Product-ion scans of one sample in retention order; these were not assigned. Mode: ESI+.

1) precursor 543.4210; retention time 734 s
543.419 (999), 540.375 (45), 486.069 (48), 467.901 (47), 464.378 (47), 363.188 (45), 359.198 (50), 315.961 (64), 306.813 (47), 267.188 (44), 264.262 (56), 262.974 (45), 261.954 (46), 245.878 (45), 212.929 (49), 195.111 (75), 177.982 (62), 172.997 (44), 162.992 (48), 160.034 (71), 146.998 (50), 139.059 (67)

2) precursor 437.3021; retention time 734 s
347.118 (91), 335.099 (91), 310.169 (97), 287.103 (121), 270.983 (100), 265.087 (135), 238.982 (97), 205.012 (104), 187.005 (95), 178.016 (112), 173.037 (95), 170.998 (91), 170.024 (203), 169.027 (999), 160.988 (107), 142.011 (90), 134.973 (90), 129.974 (91), 116.971 (90), 113.000 (699), 89.999 (118), 50.042 (90)

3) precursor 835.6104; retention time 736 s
835.607 (999), 732.033 (67), 659.773 (66), 650.579 (73), 645.160 (64), 591.315 (63), 577.498 (91), 575.533 (95), 551.480 (67), 419.249 (82), 359.208 (67), 341.300 (66), 327.221 (73), 321.232 (71), 318.276 (65), 274.091 (70), 185.079 (107), 184.072 (404), 170.198 (69), 149.044 (67), 129.112 (68), 111.121 (67)

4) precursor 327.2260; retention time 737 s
327.225 (999), 282.117 (162), 253.989 (141), 251.080 (160), 247.243 (148), 243.913 (138), 243.879 (148), 230.869 (246), 229.185 (150), 225.203 (148), 222.029 (143), 211.876 (136), 205.128 (178), 193.124 (211), 185.884 (155), 166.961 (162), 149.128 (176), 145.099 (176), 131.084 (162), 117.955 (136), 98.965 (169), 77.097 (148)

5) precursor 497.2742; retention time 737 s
497.275 (999), 442.212 (151), 441.213 (447), 438.055 (172), 397.741 (128), 362.984 (147), 358.898 (147), 286.956 (130), 278.981 (162), 277.208 (126), 269.932 (139), 268.980 (122), 268.932 (143), 258.098 (122), 257.103 (149), 247.199 (147), 244.926 (122), 215.158 (124), 207.100 (139), 199.025 (130), 112.998 (128), 95.080 (136)

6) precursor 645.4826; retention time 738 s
645.482 (999), 642.351 (72), 624.636 (59), 591.108 (56), 523.037 (58), 476.285 (56), 454.986 (62), 437.373 (54), 413.877 (59), 351.241 (59), 338.200 (59), 332.917 (59), 326.051 (57), 301.196 (59), 282.274 (69), 270.164 (60), 254.107 (57), 226.925 (53), 212.058 (57), 163.120 (59), 155.055 (67), 103.078 (68)

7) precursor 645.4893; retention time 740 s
645.489 (999), 642.366 (37), 527.204 (42), 505.162 (37), 373.221 (43), 363.301 (41), 362.919 (67), 352.289 (37), 351.170 (41), 330.003 (40), 329.887 (41), 324.283 (40), 319.266 (37), 311.154 (36), 307.158 (38), 267.172 (47), 264.264 (37), 242.994 (40), 196.026 (39), 183.067 (37), 177.129 (37), 113.004 (36)

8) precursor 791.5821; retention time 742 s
791.582 (999), 789.625 (48), 788.617 (44), 607.554 (38), 606.561 (103), 605.543 (158), 519.287 (37), 475.239 (42), 342.321 (43), 341.310 (108), 326.175 (38), 273.956 (43), 265.253 (37), 207.016 (39), 186.200 (38), 186.064 (35), 185.073 (76), 184.072 (633), 178.115 (38), 149.095 (37), 137.130 (37), 135.109 (36)

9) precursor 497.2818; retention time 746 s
497.282 (999), 495.258 (34), 473.413 (41), 465.233 (76), 459.222 (35), 442.216 (72), 441.223 (379), 439.837 (45), 438.316 (34), 367.119 (36), 365.207 (41), 352.218 (34), 330.197 (37), 328.866 (34), 302.002 (38), 288.265 (35), 269.248 (34), 250.930 (35), 213.001 (35), 185.013 (33), 169.028 (61), 129.104 (38)

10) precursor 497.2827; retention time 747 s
497.281 (999), 494.267 (65), 442.211 (73), 441.217 (573), 367.316 (60), 357.054 (58), 318.963 (57), 297.988 (80), 278.209 (57), 269.239 (85), 256.255 (68), 236.954 (79), 232.132 (57), 227.054 (60), 211.006 (59), 184.070 (64), 169.048 (67), 169.021 (94), 137.144 (80), 130.173 (65), 124.940 (65), 123.120 (64)

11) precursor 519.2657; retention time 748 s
519.265 (999), 517.417 (77), 517.373 (101), 470.114 (67), 461.816 (58), 379.090 (63), 363.172 (122), 311.008 (60), 308.117 (65), 301.146 (65), 266.944 (61), 246.092 (67), 233.122 (76), 197.101 (64), 195.052 (58), 188.073 (75), 184.073 (91), 178.997 (88), 178.161 (63), 177.141 (60), 169.029 (58), 113.002 (77)

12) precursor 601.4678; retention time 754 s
601.469 (999), 599.461 (112), 535.013 (67), 489.122 (76), 481.280 (67), 475.654 (65), 444.315 (81), 374.736 (72), 373.225 (65), 334.239 (68), 331.178 (78), 321.285 (65), 311.288 (71), 301.144 (104), 264.279 (68), 237.949 (65), 206.940 (78), 203.021 (79), 188.102 (72), 169.068 (78), 142.942 (68), 127.997 (87)

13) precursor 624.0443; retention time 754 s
624.044 (29), 622.040 (999), 558.027 (57), 541.020 (26), 540.016 (167), 477.999 (66), 476.003 (36), 455.995 (45), 415.980 (22), 413.983 (24), 393.979 (39), 351.966 (20), 331.960 (25), 289.950 (21)

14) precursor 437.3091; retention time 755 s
397.320 (126), 396.409 (115), 396.128 (118), 361.159 (109), 331.192 (126), 313.173 (199), 301.150 (158), 293.214 (122), 266.312 (145), 212.055 (108), 178.986 (113), 169.029 (999), 155.999 (124), 146.981 (106), 132.978 (117), 121.105 (111), 114.000 (117), 113.981 (117), 113.001 (978), 111.090 (118), 109.106 (111), 94.986 (120)

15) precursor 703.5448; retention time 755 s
703.542 (999), 564.543 (156), 563.544 (66), 479.317 (61), 364.264 (68), 359.204 (91), 351.244 (51), 340.297 (149), 339.291 (262), 338.192 (114), 335.200 (50), 327.238 (53), 313.284 (55), 310.934 (49), 308.325 (52), 302.798 (53), 282.288 (61), 279.274 (70), 270.178 (50), 257.247 (54), 184.077 (352), 109.104 (58)

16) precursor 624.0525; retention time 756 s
624.052 (37), 622.048 (999), 558.032 (55), 541.026 (22), 540.022 (164), 478.005 (64), 476.007 (40), 455.999 (44), 415.984 (32), 413.991 (22), 393.980 (32)

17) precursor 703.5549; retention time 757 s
703.550 (999), 565.560 (87), 564.554 (98), 563.554 (60), 547.322 (46), 391.234 (44), 374.225 (50), 365.277 (45), 358.031 (49), 339.297 (186), 338.204 (78), 313.275 (83), 280.279 (57), 266.292 (45), 233.126 (79), 198.046 (50), 185.076 (104), 184.080 (337), 184.019 (89), 142.018 (46), 139.967 (43), 107.088 (47)

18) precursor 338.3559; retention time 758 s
338.357 (833), 321.324 (697), 303.315 (320), 191.189 (390), 184.172 (374), 177.171 (373), 170.158 (476), 163.157 (668), 149.138 (587), 142.129 (460), 135.122 (999), 128.111 (328), 125.101 (458), 123.120 (331), 121.106 (510), 114.095 (608), 111.085 (519), 109.106 (444), 107.090 (528), 100.080 (752), 97.106 (363), 95.089 (536)

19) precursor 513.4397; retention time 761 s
513.439 (999), 484.301 (47), 455.278 (43), 451.448 (47), 410.135 (41), 385.279 (41), 359.128 (44), 339.203 (42), 307.133 (43), 294.963 (41), 284.295 (42), 283.270 (55), 277.116 (48), 256.289 (48), 256.267 (72), 254.272 (58), 252.121 (47), 243.079 (47), 230.855 (43), 153.030 (45), 150.983 (48), 122.985 (41)

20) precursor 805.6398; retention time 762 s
805.640 (999), 757.727 (49), 697.283 (57), 568.211 (48), 405.758 (52), 387.302 (48), 385.337 (55), 365.264 (53), 301.060 (49), 284.034 (55), 279.862 (50), 273.142 (49), 268.983 (47), 262.328 (52), 223.764 (52), 197.238 (48), 185.089 (48), 184.083 (308), 146.988 (80), 121.107 (49), 104.114 (52), 97.107 (45)

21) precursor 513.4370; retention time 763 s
513.439 (999), 476.688 (106), 447.447 (117), 444.278 (97), 430.464 (131), 363.191 (86), 328.261 (100), 305.216 (97), 301.184 (94), 301.153 (97), 286.304 (86), 283.277 (347), 283.070 (88), 277.039 (95), 274.290 (85), 272.998 (98), 263.957 (91), 257.135 (92), 256.273 (204), 171.031 (89), 138.062 (97), 109.110 (109)

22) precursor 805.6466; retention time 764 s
805.644 (999), 749.566 (42), 723.601 (40), 667.708 (56), 554.794 (41), 542.805 (38), 524.281 (39), 439.141 (42), 424.154 (41), 372.799 (41), 341.223 (44), 302.300 (46), 300.158 (43), 299.155 (59), 293.316 (45), 262.977 (38), 239.910 (46), 184.082 (387), 138.063 (38), 133.091 (40), 113.138 (38), 103.085 (48)

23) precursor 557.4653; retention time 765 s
557.467 (999), 555.395 (91), 552.721 (111), 499.231 (92), 484.345 (89), 478.352 (95), 459.709 (97), 422.269 (114), 411.352 (98), 361.309 (94), 359.236 (108), 347.298 (95), 325.330 (86), 319.178 (95), 315.050 (109), 311.300 (91), 300.313 (101), 239.153 (86), 233.123 (117), 221.138 (86), 169.020 (114), 116.995 (92)

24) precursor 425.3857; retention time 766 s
425.387 (999), 359.227 (60), 279.818 (59), 248.744 (51), 203.035 (64), 201.033 (50), 189.019 (104), 185.020 (111), 184.992 (90), 176.993 (60), 174.999 (143), 173.013 (51), 171.004 (73), 169.030 (83), 167.052 (64), 161.005 (99), 151.012 (50), 149.017 (53), 143.019 (52), 131.005 (55), 127.988 (52), 62.919 (50)

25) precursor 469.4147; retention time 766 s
469.412 (999), 467.281 (148), 421.275 (89), 404.741 (84), 385.792 (76), 371.087 (85), 354.407 (76), 346.037 (73), 339.314 (77), 303.312 (75), 287.262 (100), 272.954 (89), 188.162 (72), 187.015 (72), 184.998 (71), 174.997 (73), 169.035 (84), 167.042 (77), 165.026 (88), 151.087 (81), 149.104 (72), 93.074 (82)

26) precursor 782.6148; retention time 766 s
782.610 (207), 724.545 (70), 723.524 (214), 639.590 (80), 600.545 (131), 599.533 (132), 580.574 (53), 579.564 (55), 578.546 (82), 577.556 (115), 421.287 (64), 323.891 (55), 284.308 (56), 204.105 (50), 184.084 (999), 168.084 (51), 146.991 (528), 138.084 (49), 127.158 (74), 125.011 (81), 117.098 (47), 94.082 (49)

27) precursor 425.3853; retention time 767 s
425.386 (999), 309.127 (60), 251.132 (79), 215.055 (59), 203.014 (75), 201.007 (66), 199.012 (79), 193.038 (78), 185.029 (89), 182.066 (59), 177.001 (97), 175.003 (89), 173.019 (123), 171.012 (76), 169.037 (102), 169.012 (93), 167.043 (86), 159.008 (127), 153.055 (59), 153.012 (60), 140.996 (67), 126.972 (89)

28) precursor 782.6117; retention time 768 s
782.607 (113), 725.552 (60), 724.539 (84), 723.530 (125), 642.625 (44), 639.589 (73), 619.701 (35), 600.537 (84), 599.542 (151), 579.580 (40), 578.557 (43), 577.543 (47), 456.375 (36), 447.422 (37), 441.279 (51), 388.322 (52), 204.102 (71), 185.088 (69), 184.084 (999), 183.225 (36), 146.990 (315), 133.099 (40)

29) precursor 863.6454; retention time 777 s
863.643 (999), 844.627 (83), 661.524 (94), 577.525 (139), 542.488 (79), 537.298 (81), 522.512 (134), 504.347 (87), 473.800 (76), 305.973 (90), 285.994 (81), 284.006 (179), 283.023 (92), 282.692 (79), 281.277 (92), 258.252 (80), 253.255 (79), 211.139 (87), 191.125 (89), 184.076 (132), 175.146 (90), 146.985 (92)

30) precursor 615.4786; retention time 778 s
615.477 (999), 603.264 (98), 600.499 (98), 586.173 (105), 525.671 (105), 478.028 (116), 458.356 (100), 403.060 (105), 388.281 (108), 337.237 (119), 335.122 (107), 291.008 (119), 269.231 (100), 259.077 (123), 252.105 (112), 178.116 (103), 177.130 (100), 171.020 (110), 161.133 (100), 158.004 (112), 147.078 (108), 144.078 (103)

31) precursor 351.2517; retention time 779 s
327.237 (79), 298.845 (60), 292.151 (65), 289.991 (60), 282.314 (87), 265.274 (199), 264.321 (61), 264.269 (401), 214.945 (62), 213.020 (61), 201.119 (78), 200.046 (61), 184.901 (66), 184.104 (164), 184.074 (999), 136.121 (70), 127.003 (65), 125.002 (117), 121.099 (75), 119.081 (74), 107.059 (74), 99.919 (60)

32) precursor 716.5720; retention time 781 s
699.562 (91), 698.549 (92), 556.538 (64), 538.511 (76), 537.499 (143), 536.511 (99), 520.506 (116), 519.504 (179), 518.504 (232), 507.492 (87), 506.566 (73), 506.498 (131), 490.509 (65), 413.266 (78), 327.232 (140), 282.282 (86), 265.276 (246), 264.272 (999), 254.250 (142), 252.273 (160), 184.075 (404), 121.106 (71)

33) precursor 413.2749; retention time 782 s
413.275 (999), 411.269 (93), 410.475 (189), 398.282 (101), 396.297 (96), 395.293 (114), 302.149 (183), 301.195 (104), 301.144 (759), 243.036 (101), 206.035 (136), 189.090 (99), 189.016 (365), 187.011 (106), 184.079 (101), 171.006 (226), 149.135 (93), 147.093 (173), 137.144 (110), 133.980 (91), 119.092 (112), 95.089 (104)

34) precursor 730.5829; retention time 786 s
592.574 (36), 591.585 (39), 589.563 (43), 587.549 (41), 548.467 (34), 471.237 (28), 392.305 (54), 340.296 (63), 339.293 (148), 338.278 (53), 337.281 (131), 307.314 (56), 298.301 (27), 294.320 (43), 282.286 (39), 185.084 (46), 184.078 (999), 158.968 (29), 155.186 (30), 149.144 (37), 135.118 (42), 125.000 (54)

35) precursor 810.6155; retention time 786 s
808.597 (40), 761.571 (25), 752.554 (34), 751.549 (44), 750.544 (37), 627.543 (33), 625.528 (69), 624.406 (26), 585.297 (29), 472.364 (28), 326.287 (30), 237.160 (32), 234.985 (26), 208.006 (49), 203.183 (48), 203.019 (29), 186.074 (25), 185.080 (76), 184.077 (999), 146.985 (275), 120.956 (28), 104.107 (28)

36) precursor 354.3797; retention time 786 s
354.380 (999), 352.300 (71), 285.304 (142), 284.301 (376), 266.285 (56), 264.273 (233), 256.273 (67), 253.914 (63), 229.207 (59), 207.057 (53), 203.770 (51), 203.188 (58), 185.129 (53), 185.086 (54), 184.079 (542), 166.070 (97), 126.008 (50), 125.003 (141), 116.107 (59), 114.091 (49), 109.104 (54), 95.985 (53)

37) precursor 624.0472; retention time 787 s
624.049 (41), 622.042 (999), 558.027 (51), 540.018 (166), 477.998 (68), 476.002 (35), 455.994 (30), 415.981 (23), 413.985 (23), 393.977 (38), 331.960 (35)

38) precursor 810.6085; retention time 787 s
751.544 (85), 750.525 (50), 749.529 (80), 713.122 (50), 629.562 (49), 628.556 (44), 627.536 (95), 626.524 (156), 625.528 (99), 605.575 (63), 603.534 (73), 524.386 (55), 479.815 (44), 263.061 (50), 186.104 (43), 185.082 (175), 184.109 (58), 184.076 (999), 147.985 (43), 146.984 (228), 131.107 (77), 111.114 (40)

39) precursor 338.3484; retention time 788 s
338.346 (856), 321.319 (458), 303.242 (464), 296.339 (577), 284.303 (380), 270.289 (446), 247.250 (387), 242.252 (380), 184.164 (380), 177.164 (701), 163.150 (392), 153.139 (399), 149.137 (999), 142.121 (470), 135.120 (642), 125.104 (815), 116.111 (505), 114.093 (642), 105.070 (434), 100.114 (404), 100.076 (755), 95.087 (755)

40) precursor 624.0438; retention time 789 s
624.047 (36), 622.041 (999), 558.029 (58), 541.017 (23), 540.017 (152), 477.998 (74), 476.003 (39), 455.996 (35), 415.980 (25), 413.982 (20), 393.979 (38), 331.958 (21)

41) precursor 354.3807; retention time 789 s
354.380 (643), 285.307 (146), 284.305 (234), 272.887 (127), 265.281 (131), 264.272 (258), 247.181 (95), 231.134 (95), 213.145 (103), 208.206 (98), 197.156 (98), 186.122 (125), 185.106 (101), 185.078 (157), 184.077 (999), 176.990 (95), 171.201 (100), 127.076 (89), 125.002 (185), 116.046 (89), 102.086 (152), 98.983 (98)

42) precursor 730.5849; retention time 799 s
727.564 (88), 669.499 (51), 600.303 (51), 592.577 (55), 591.570 (68), 590.575 (54), 589.574 (58), 570.546 (57), 544.524 (85), 392.304 (82), 339.293 (171), 338.276 (76), 337.280 (121), 284.849 (51), 186.996 (54), 185.080 (67), 184.077 (999), 177.996 (49), 155.015 (53), 153.127 (51), 125.009 (56), 109.108 (50)

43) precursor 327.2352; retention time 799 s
327.237 (999), 325.223 (301), 310.171 (107), 285.283 (112), 284.315 (95), 283.288 (95), 261.902 (136), 250.898 (103), 245.141 (129), 243.896 (101), 230.895 (134), 225.884 (119), 223.884 (134), 218.892 (119), 215.890 (121), 215.146 (127), 185.134 (162), 173.100 (103), 149.137 (99), 137.125 (97), 130.124 (118), 121.109 (132)

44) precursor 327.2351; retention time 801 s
327.235 (999), 325.223 (144), 319.091 (97), 285.292 (131), 285.265 (100), 283.184 (102), 281.898 (95), 238.882 (92), 235.905 (144), 233.903 (201), 229.077 (93), 219.141 (97), 217.195 (118), 210.890 (124), 187.171 (103), 186.225 (92), 167.145 (103), 165.116 (113), 163.157 (108), 154.197 (103), 109.104 (170), 95.083 (102)

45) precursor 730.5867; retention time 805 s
669.513 (105), 606.616 (65), 592.573 (68), 589.566 (76), 565.356 (58), 516.471 (66), 392.308 (105), 345.922 (59), 339.331 (124), 339.296 (202), 338.276 (74), 337.281 (184), 313.278 (83), 312.310 (64), 307.299 (88), 266.255 (58), 234.129 (59), 184.077 (999), 177.117 (56), 125.005 (58), 120.046 (64), 60.976 (74)

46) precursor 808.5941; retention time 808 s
808.590 (126), 806.573 (69), 805.524 (69), 786.448 (67), 753.509 (65), 750.527 (77), 749.529 (118), 625.529 (226), 605.539 (71), 551.065 (58), 441.301 (56), 408.174 (68), 385.280 (56), 307.028 (62), 300.142 (56), 283.284 (81), 279.284 (61), 208.008 (60), 184.078 (999), 167.104 (58), 146.987 (102), 131.092 (62)

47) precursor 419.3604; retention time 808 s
417.378 (137), 354.223 (85), 307.225 (94), 275.025 (85), 240.147 (82), 213.156 (105), 211.060 (82), 209.046 (80), 199.008 (105), 195.026 (87), 191.077 (83), 185.082 (83), 174.103 (79), 163.111 (94), 162.914 (94), 153.078 (82), 150.026 (156), 149.025 (999), 142.968 (91), 121.094 (98), 119.083 (120), 114.091 (82)

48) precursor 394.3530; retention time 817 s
394.353 (999), 368.382 (6), 363.345 (6), 350.233 (6), 325.273 (7), 324.263 (15), 323.267 (50), 322.259 (47), 296.842 (6), 282.223 (8), 252.187 (7), 199.148 (6), 184.828 (6), 184.074 (9), 170.997 (6), 149.021 (7), 135.101 (36), 134.128 (8), 134.099 (154), 134.032 (6), 125.016 (6), 106.068 (10)

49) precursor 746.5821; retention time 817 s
607.574 (42), 606.564 (125), 605.562 (278), 602.548 (66), 602.513 (62), 584.543 (59), 583.521 (37), 568.554 (38), 566.566 (105), 546.506 (46), 339.305 (90), 284.297 (51), 266.332 (38), 264.264 (43), 189.120 (37), 185.077 (48), 184.076 (999), 166.069 (48), 162.037 (37), 135.121 (67), 125.001 (60), 121.102 (54)

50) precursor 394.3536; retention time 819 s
394.353 (999), 324.269 (13), 323.263 (67), 322.258 (73), 282.226 (9), 251.166 (13), 135.102 (21), 134.098 (210), 133.092 (5), 106.067 (11)

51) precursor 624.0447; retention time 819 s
624.041 (27), 622.040 (999), 558.025 (38), 540.014 (130), 477.996 (64), 476.002 (29), 455.995 (31), 415.980 (20), 413.984 (24), 393.978 (38)

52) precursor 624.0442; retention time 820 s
624.044 (23), 622.040 (999), 558.025 (45), 540.014 (126), 477.997 (54), 476.001 (32), 455.994 (25), 393.977 (27), 331.959 (21)

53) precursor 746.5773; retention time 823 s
744.672 (47), 744.541 (59), 703.511 (59), 607.560 (103), 606.564 (153), 605.557 (374), 603.546 (55), 566.561 (49), 454.137 (46), 390.281 (46), 337.268 (55), 308.301 (58), 267.268 (96), 265.260 (95), 249.257 (46), 186.079 (46), 184.075 (999), 161.036 (55), 143.008 (46), 125.002 (99), 124.047 (54), 95.085 (72)

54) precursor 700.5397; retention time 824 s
559.557 (150), 449.232 (90), 365.278 (135), 364.268 (353), 339.297 (134), 338.277 (128), 337.281 (999), 306.283 (144), 279.275 (165), 267.290 (88), 266.291 (191), 245.234 (87), 184.126 (86), 184.078 (309), 175.152 (91), 153.124 (96), 149.138 (120), 142.941 (118), 135.123 (140), 123.120 (108), 121.107 (147), 109.103 (166)

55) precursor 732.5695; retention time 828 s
712.615 (53), 590.570 (51), 590.508 (66), 588.568 (55), 550.565 (98), 384.745 (54), 367.347 (54), 365.223 (49), 361.801 (67), 341.338 (51), 341.306 (68), 340.292 (84), 339.293 (83), 337.304 (79), 303.312 (49), 257.712 (54), 254.259 (54), 185.073 (140), 184.212 (50), 184.076 (999), 166.085 (64), 97.070 (61)

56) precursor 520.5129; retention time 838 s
520.513 (80), 517.375 (177), 361.308 (100), 352.263 (87), 347.189 (91), 283.283 (82), 282.279 (271), 276.155 (86), 265.281 (123), 264.272 (999), 252.273 (234), 250.267 (78), 197.016 (90), 196.992 (108), 196.973 (78), 190.899 (96), 181.952 (78), 179.013 (157), 169.028 (78), 151.159 (77), 150.140 (90), 98.974 (82)

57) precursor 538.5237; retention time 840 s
520.509 (26), 283.284 (45), 282.282 (181), 266.277 (27), 265.274 (230), 264.271 (999), 256.268 (20), 253.274 (27), 252.272 (159)

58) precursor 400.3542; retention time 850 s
400.355 (999), 398.176 (60), 397.199 (60), 315.158 (63), 289.146 (75), 286.135 (65), 285.954 (62), 270.155 (78), 254.929 (58), 246.179 (75), 235.198 (60), 234.184 (66), 208.189 (58), 201.162 (59), 191.958 (60), 191.113 (61), 190.903 (63), 173.135 (61), 168.126 (70), 151.111 (61), 131.086 (72), 127.960 (76)

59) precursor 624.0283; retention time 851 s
624.028 (31), 622.025 (999), 558.011 (54), 540.002 (127), 477.985 (61), 475.990 (34), 455.983 (30), 415.969 (28), 413.973 (29), 393.967 (40), 331.951 (21)

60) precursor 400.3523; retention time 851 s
400.354 (999), 395.706 (59), 361.384 (59), 353.179 (64), 335.982 (69), 331.953 (75), 299.202 (83), 287.240 (91), 259.195 (68), 234.899 (60), 231.251 (65), 231.085 (72), 213.044 (63), 190.914 (66), 190.895 (76), 173.129 (71), 172.129 (64), 134.977 (77), 117.959 (207), 116.962 (72), 115.961 (69), 107.082 (67)

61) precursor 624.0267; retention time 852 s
624.027 (21), 622.022 (999), 558.009 (45), 540.000 (121), 477.984 (54), 475.989 (38), 455.982 (27), 415.969 (22), 413.972 (21), 393.966 (35)

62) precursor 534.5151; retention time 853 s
532.406 (82), 531.398 (112), 489.466 (84), 432.303 (93), 278.275 (129), 273.934 (87), 268.252 (80), 264.903 (98), 264.265 (999), 258.878 (82), 252.265 (211), 251.184 (78), 233.156 (88), 233.080 (75), 231.039 (116), 225.212 (80), 221.070 (86), 213.110 (83), 197.005 (158), 181.051 (78), 137.128 (84), 109.103 (82)

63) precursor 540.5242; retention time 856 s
523.521 (97), 522.697 (95), 522.515 (237), 521.507 (88), 422.823 (84), 344.223 (80), 327.241 (84), 302.292 (111), 300.277 (121), 284.295 (241), 283.275 (196), 282.274 (529), 281.290 (124), 266.275 (224), 265.266 (138), 264.266 (999), 256.259 (333), 254.281 (118), 252.269 (150), 210.070 (95), 187.140 (76), 135.114 (88)

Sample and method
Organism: Homo sapiens
MS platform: maXis
This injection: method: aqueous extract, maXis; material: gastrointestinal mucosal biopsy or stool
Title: Human dataset
